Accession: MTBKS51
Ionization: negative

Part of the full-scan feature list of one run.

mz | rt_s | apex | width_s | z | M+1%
102.953 | 4 | 2.2e1 | 5 | - | -
161.886 | 4 | 9.1e0 | 4 | - | -
118.943 | 5 | 5.1e0 | 4 | - | -
206.926 | 5 | 3.0e0 | 4 | - | -
457.773 | 5 | 3.0e0 | 4 | - | -
467.779 | 5 | 2.0e0 | 5 | - | -
173.878 | 6 | 1.3e1 | 4 | - | -
118.998 | 6 | 8.1e0 | 5 | - | -
156.900 | 7 | 7.1e0 | 6 | - | -
317.797 | 7 | 2.0e0 | 5 | - | -
142.944 | 7 | 2.0e0 | 4 | - | -
104.930 | 9 | 4.1e0 | 3 | - | -
350.848 | 9 | 3.0e0 | 4 | - | -
103.927 | 9 | 7.8e0 | 5 | - | -
206.918 | 9 | 5.1e0 | 4 | - | -
134.990 | 10 | 1.3e1 | 7 | - | -
146.881 | 10 | 5.1e0 | 6 | - | -
145.885 | 10 | 3.0e0 | 4 | - | -
210.955 | 10 | 9.6e0 | 7 | - | -
190.930 | 11 | 1.4e1 | 8 | - | -
152.900 | 11 | 5.1e0 | 4 | - | -
112.982 | 12 | 3.0e0 | 7 | - | -
161.893 | 13 | 4.1e0 | 5 | - | -
190.930 | 13 | 1.4e1 | 8 | - | -
134.987 | 14 | 1.2e1 | 4 | - | -
105.937 | 14 | 4.1e0 | 3 | - | -
182.956 | 14 | 4.1e0 | 6 | - | -
162.903 | 15 | 7.1e0 | 5 | - | -
148.900 | 15 | 6.1e0 | 5 | - | -
146.938 | 16 | 1.7e1 | 3 | - | -
180.901 | 16 | 6.0e0 | 4 | - | -
135.899 | 17 | 2.0e0 | 4 | - | -
206.977 | 17 | 2.5e1 | 6 | - | -
190.929 | 18 | 1.6e1 | 5 | - | -
101.948 | 18 | 3.0e0 | 5 | - | -
134.991 | 19 | 1.2e1 | 4 | - | -
128.931 | 20 | 3.0e0 | 3 | - | -
161.899 | 20 | 6.1e0 | 3 | - | -
103.919 | 21 | 1.0e1 | 8 | - | -
100.946 | 21 | 4.1e0 | 5 | - | -
183.018 | 22 | 1.7e1 | 8 | - | -
162.988 | 22 | 1.4e1 | 4 | - | -
217.870 | 23 | 8.1e0 | 5 | - | -
118.995 | 24 | 9.1e0 | 5 | - | -
194.906 | 24 | 2.0e0 | 5 | - | -
146.937 | 24 | 1.4e1 | 3 | - | -
190.933 | 25 | 2.2e1 | 11 | - | -
117.931 | 25 | 4.1e0 | 4 | - | -
102.951 | 26 | 2.5e1 | 27 | - | -
162.983 | 26 | 1.2e1 | 3 | - | -
151.924 | 26 | 5.1e0 | 7 | - | -
190.926 | 28 | 1.5e1 | 5 | - | -
161.898 | 28 | 4.8e0 | 3 | - | -
162.894 | 29 | 9.1e0 | 6 | - | -
218.871 | 29 | 6.1e0 | 6 | - | -
116.933 | 30 | 1.2e1 | 4 | - | -
307.860 | 30 | 5.9e0 | 7 | - | -
158.892 | 30 | 5.1e0 | 6 | - | -
101.946 | 30 | 4.1e0 | 3 | - | -
134.987 | 30 | 1.4e1 | 5 | - | -
132.867 | 31 | 6.9e0 | 6 | - | -
183.017 | 31 | 1.5e1 | 8 | - | -
174.876 | 32 | 1.0e1 | 6 | - | -
103.922 | 32 | 9.1e0 | 13 | - | -
160.895 | 33 | 7.1e0 | 4 | - | -
352.857 | 33 | 6.1e0 | 4 | - | -
162.982 | 33 | 1.4e1 | 9 | - | -
116.927 | 33 | 1.3e1 | 10 | - | -
190.931 | 34 | 1.4e1 | 4 | - | -
180.973 | 35 | 5.1e0 | 5 | - | -
114.950 | 35 | 3.0e0 | 5 | - | -
162.990 | 36 | 1.3e1 | 5 | - | -
156.893 | 36 | 6.1e0 | 5 | - | -
105.935 | 36 | 4.1e0 | 3 | - | -
191.936 | 36 | 3.0e0 | 3 | - | -
115.923 | 37 | 6.1e0 | 3 | - | -
152.901 | 37 | 8.1e0 | 6 | - | -
160.891 | 38 | 6.1e0 | 5 | - | -
165.912 | 39 | 2.0e0 | 4 | - | -
118.996 | 39 | 1.0e1 | 5 | - | -
134.990 | 40 | 1.7e1 | 6 | - | -
105.937 | 40 | 2.0e0 | 3 | - | -
103.918 | 40 | 8.1e0 | 3 | - | -
748.862 | 43 | 3.9e1 | 3 | - | -
974.840 | 43 | 3.4e1 | 2 | - | -
392.889 | 43 | 1.5e1 | 4 | - | -
785.786 | 43 | 8.8e0 | 4 | - | -
774.811 | 43 | 1.4e1 | 4 | - | -
102.989 | 44 | 2.7e1 | 4 | - | -
540.887 | 44 | 2.5e1 | 3 | - | -
172.987 | 44 | 9.1e0 | 2 | - | -
770.815 | 44 | 1.9e1 | 3 | - | -
124.986 | 52 | 3.7e1 | 3 | - | -
152.997 | 52 | 2.6e1 | 5 | - | -
102.057 | 52 | 4.3e1 | 3 | - | -
154.000 | 52 | 3.0e1 | 4 | - | -
246.047 | 53 | 1.8e1 | 3 | - | -
367.113 | 53 | 2.3e1 | 2 | - | -
350.825 | 54 | 2.2e1 | 4 | - | -
165.914 | 54 | 1.6e1 | 3 | - | -
